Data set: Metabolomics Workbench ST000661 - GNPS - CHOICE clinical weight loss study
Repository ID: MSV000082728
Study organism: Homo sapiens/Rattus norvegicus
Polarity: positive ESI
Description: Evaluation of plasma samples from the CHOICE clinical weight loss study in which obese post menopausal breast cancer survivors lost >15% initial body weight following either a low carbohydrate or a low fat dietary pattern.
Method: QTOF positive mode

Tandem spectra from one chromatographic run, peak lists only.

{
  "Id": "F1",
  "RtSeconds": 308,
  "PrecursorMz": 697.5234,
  "data": {"146.9803": 1,"514.4575": 17,"525.3630": 1,"571.4869": 1,"581.2422": 1,"638.4499": 22,"679.3875": 1,"679.4744": 1,"679.4850": 1,"680.5043": 1,"695.2971": 1,"697.5217": 100}
}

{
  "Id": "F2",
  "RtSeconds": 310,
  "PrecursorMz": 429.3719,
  "data": {"71.0881": 2,"135.0818": 2,"149.0947": 4,"163.1100": 3,"165.0910": 18,"175.1164": 4,"191.1053": 3,"191.1153": 5,"195.0459": 3,"205.1247": 14,"235.0704": 3,"371.0530": 10,"373.3100": 3,"429.3702": 100}
}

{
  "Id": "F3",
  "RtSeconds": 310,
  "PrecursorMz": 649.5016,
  "data": {"293.2112": 8,"293.2313": 4,"339.2875": 8,"351.2504": 2,"367.2473": 4,"397.3276": 6,"493.3888": 5,"533.4172": 2,"560.3918": 2,"561.4261": 3,"613.4841": 3,"631.4958": 39,"631.5391": 4,"649.5012": 100}
}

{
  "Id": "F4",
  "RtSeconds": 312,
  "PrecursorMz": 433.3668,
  "data": {"57.0720": 2,"71.0881": 5,"116.9699": 21,"149.0251": 13,"151.0745": 30,"167.0696": 32,"195.0383": 34,"196.0403": 2,"205.1198": 5,"237.0795": 2,"239.1517": 10,"293.1800": 2,"391.3663": 3,"433.3654": 100}
}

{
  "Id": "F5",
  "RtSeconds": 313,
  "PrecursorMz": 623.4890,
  "data": {"275.1992": 4,"293.2109": 36,"313.2750": 21,"367.2492": 17,"466.3619": 3,"605.4769": 100}
}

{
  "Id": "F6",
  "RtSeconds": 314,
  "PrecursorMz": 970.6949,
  "data": {"277.2148": 1,"293.2118": 2,"641.4435": 1,"643.4536": 13,"659.4496": 5,"829.5623": 1,"917.6501": 2,"935.5976": 1,"935.6542": 28,"952.6432": 2,"952.6898": 2,"953.6741": 6,"967.6403": 1,"970.6895": 100}
}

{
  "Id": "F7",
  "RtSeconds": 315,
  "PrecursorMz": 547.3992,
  "data": {"165.0918": 19,"177.0940": 11,"189.0868": 7,"191.1524": 7,"205.1209": 7,"210.1851": 10,"245.1507": 10,"399.3592": 10,"427.0110": 11,"427.3536": 56,"445.3660": 68,"487.0255": 9,"487.3721": 37,"547.4035": 100}
}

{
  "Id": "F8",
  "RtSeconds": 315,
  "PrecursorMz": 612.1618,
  "data": {"207.0326": 13,"223.0640": 30,"266.9984": 6,"281.0517": 100,"297.0824": 62,"299.0623": 15,"355.0694": 80,"371.1027": 6,"373.0797": 8,"595.1367": 19,"612.1621": 42}
}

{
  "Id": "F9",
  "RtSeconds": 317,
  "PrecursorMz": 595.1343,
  "data": {"207.0343": 6,"223.0652": 17,"266.9987": 12,"281.0508": 100,"297.0782": 48,"299.0594": 12,"355.0710": 75,"355.0951": 9,"371.0951": 12,"373.0800": 14,"401.1931": 27,"401.2151": 6,"505.0807": 9,"595.1407": 7}
}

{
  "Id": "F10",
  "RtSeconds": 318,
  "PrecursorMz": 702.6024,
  "data": {"184.0745": 100,"185.0771": 19,"684.5525": 3}
}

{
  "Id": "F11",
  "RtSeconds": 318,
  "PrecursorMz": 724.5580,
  "data": {"293.2124": 17,"339.2913": 8,"397.2979": 11,"411.3070": 4,"451.2721": 14,"539.0675": 7,"540.4761": 22,"541.4792": 92,"605.4673": 15,"605.4902": 4,"664.4743": 25,"665.4703": 100,"689.4987": 8,"722.2585": 13}
}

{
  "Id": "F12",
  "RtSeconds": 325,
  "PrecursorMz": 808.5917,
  "data": {"184.0742": 4,"463.3400": 2,"615.4966": 2,"623.5012": 69,"757.5606": 3,"773.5789": 7,"790.5804": 4,"808.5874": 100}
}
